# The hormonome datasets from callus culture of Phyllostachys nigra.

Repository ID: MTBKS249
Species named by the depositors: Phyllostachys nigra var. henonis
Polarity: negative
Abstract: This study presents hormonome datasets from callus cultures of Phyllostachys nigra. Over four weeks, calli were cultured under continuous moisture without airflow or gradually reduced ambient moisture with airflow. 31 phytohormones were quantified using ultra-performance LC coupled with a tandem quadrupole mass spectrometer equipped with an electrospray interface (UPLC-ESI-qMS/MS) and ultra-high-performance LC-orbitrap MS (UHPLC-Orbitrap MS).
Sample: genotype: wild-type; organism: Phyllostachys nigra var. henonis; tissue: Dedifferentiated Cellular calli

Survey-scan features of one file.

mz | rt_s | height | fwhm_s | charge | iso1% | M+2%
179.046 | 663 | 1.6e3 | 4 | - | - | -
179.061 | 663 | 1.4e3 | 10 | - | - | -
179.081 | 663 | 2.4e3 | 3 | - | - | -
179.082 | 665 | 9.8e2 | 3 | - | - | -
174.077 | 669 | 4.0e3 | 5 | - | - | -
179.087 | 670 | 1.2e3 | 12 | - | - | -
179.071 | 673 | 3.9e5 | 8 | - | - | -
174.122 | 673 | 2.1e4 | 11 | - | - | -
179.082 | 674 | 1.4e3 | 2 | - | - | -
179.040 | 675 | 1.1e3 | 2 | - | - | -
179.063 | 677 | 9.3e2 | 3 | - | - | -
179.035 | 683 | 8.0e5 | 8 | - | - | -
174.049 | 684 | 1.4e3 | 9 | - | - | -
173.995 | 684 | 1.0e3 | 17 | - | - | -
179.063 | 686 | 1.1e3 | 3 | - | - | -
174.077 | 687 | 8.4e2 | 4 | - | - | -
179.108 | 689 | 1.6e3 | 5 | - | - | -
263.140 | 691 | 1.3e3 | 2 | - | - | -
263.041 | 692 | 1.2e3 | 2 | - | - | -
269.249 | 698 | 1.2e3 | 4 | - | - | -
263.093 | 699 | 2.9e4 | 9 | - | - | -
263.042 | 701 | 1.2e3 | 2 | - | - | -
269.123 | 701 | 1.6e3 | 6 | - | - | -
269.150 | 702 | 1.5e3 | 2 | - | - | -
269.115 | 704 | 2.5e3 | 4 | - | - | -
263.035 | 705 | 4.8e3 | 41 | - | - | -
263.140 | 708 | 2.2e3 | 5 | - | - | -
269.059 | 709 | 2.8e3 | 6 | - | - | -
262.935 | 711 | 1.9e3 | 6 | - | - | -
263.050 | 712 | 8.3e2 | 4 | - | - | -
268.992 | 714 | 7.6e2 | 2 | - | - | -
269.212 | 716 | 5.9e3 | 179 | - | - | -
263.042 | 716 | 1.4e3 | 5 | - | - | -
269.006 | 717 | 9.6e2 | 3 | - | - | -
269.124 | 720 | 1.5e3 | 3 | - | - | -
263.068 | 721 | 2.3e3 | 8 | - | - | -
263.042 | 723 | 1.9e3 | 4 | - | - | -
269.167 | 723 | 1.1e4 | 6 | - | - | -
262.934 | 723 | 1.8e3 | 3 | - | - | -
263.140 | 727 | 1.4e3 | 9 | - | - | -
263.129 | 728 | 7.2e4 | 6 | - | - | -
269.067 | 729 | 2.5e3 | 4 | - | - | -
269.079 | 729 | 1.3e3 | 2 | - | - | -
269.006 | 729 | 9.4e2 | 2 | - | - | -
263.113 | 730 | 3.7e3 | 9 | - | - | -
263.042 | 731 | 1.4e3 | 3 | - | - | -
263.140 | 731 | 1.6e3 | 6 | - | - | -
269.103 | 732 | 2.2e5 | 10 | - | - | -
263.041 | 735 | 1.4e3 | 6 | - | - | -
269.176 | 737 | 1.6e4 | 7 | - | - | -
269.123 | 737 | 2.4e3 | 6 | - | - | -
269.023 | 739 | 2.2e3 | 4 | - | - | -
263.077 | 740 | 6.6e3 | 61 | - | - | -
263.150 | 741 | 1.5e4 | 6 | - | - | -
269.059 | 741 | 3.2e3 | 4 | - | - | -
262.935 | 743 | 1.2e3 | 3 | - | - | -
269.093 | 744 | 9.1e3 | 4 | - | - | -
269.046 | 744 | 4.1e3 | 7 | - | - | -
269.159 | 745 | 4.4e3 | 5 | - | - | -
269.124 | 745 | 1.6e3 | 4 | - | - | -
263.035 | 745 | 3.0e3 | 11 | - | - | -
268.980 | 747 | 1.5e3 | 5 | - | - | -
263.104 | 747 | 6.6e5 | 6 | - | - | -
262.976 | 749 | 2.5e3 | 23 | - | - | -
262.934 | 749 | 1.2e3 | 4 | - | - | -
269.150 | 749 | 5.1e3 | 5 | - | - | -
263.069 | 749 | 2.4e3 | 8 | - | - | -
269.249 | 750 | 1.2e3 | 4 | - | - | -
263.140 | 750 | 2.4e3 | 6 | - | - | -
269.059 | 752 | 2.0e3 | 8 | - | - | -
263.093 | 756 | 4.6e5 | 5 | - | - | -
269.249 | 757 | 1.0e3 | 2 | - | - | -
269.151 | 761 | 3.8e3 | 6 | - | - | -
269.059 | 761 | 2.6e3 | 6 | - | - | -
263.140 | 762 | 1.3e3 | 2 | - | - | -
269.005 | 763 | 1.3e3 | 4 | - | - | -
269.046 | 766 | 2.3e3 | 6 | - | - | -
263.113 | 768 | 2.3e3 | 9 | - | - | -
263.140 | 771 | 1.6e3 | 6 | - | - | -
263.129 | 773 | 5.0e4 | 5 | - | - | -
263.104 | 774 | 1.1e4 | 12 | - | - | -
263.035 | 774 | 2.2e3 | 9 | - | - | -
269.176 | 774 | 2.6e4 | 6 | - | - | -
269.060 | 777 | 1.3e3 | 7 | - | - | -
269.046 | 777 | 4.5e3 | 5 | - | - | -
269.130 | 778 | 1.0e4 | 4 | - | - | -
262.935 | 778 | 1.3e3 | 4 | - | - | -
269.103 | 779 | 4.5e4 | 8 | - | - | -
263.177 | 783 | 2.0e3 | 4 | - | - | -
263.035 | 783 | 2.5e3 | 7 | - | - | -
269.166 | 784 | 9.0e5 | 5 | - | - | -
269.175 | 787 | 2.0e4 | 9 | - | - | -
263.129 | 787 | 8.6e5 | 5 | - | - | -
269.249 | 788 | 1.4e3 | 6 | - | - | -
263.068 | 789 | 2.4e3 | 7 | - | - | -
269.046 | 790 | 4.2e3 | 8 | - | - | -
263.025 | 790 | 4.3e3 | 6 | - | - | -
262.934 | 791 | 1.4e3 | 3 | - | - | -
269.082 | 793 | 1.6e3 | 10 | - | - | -
268.999 | 797 | 6.2e4 | 6 | - | - | -
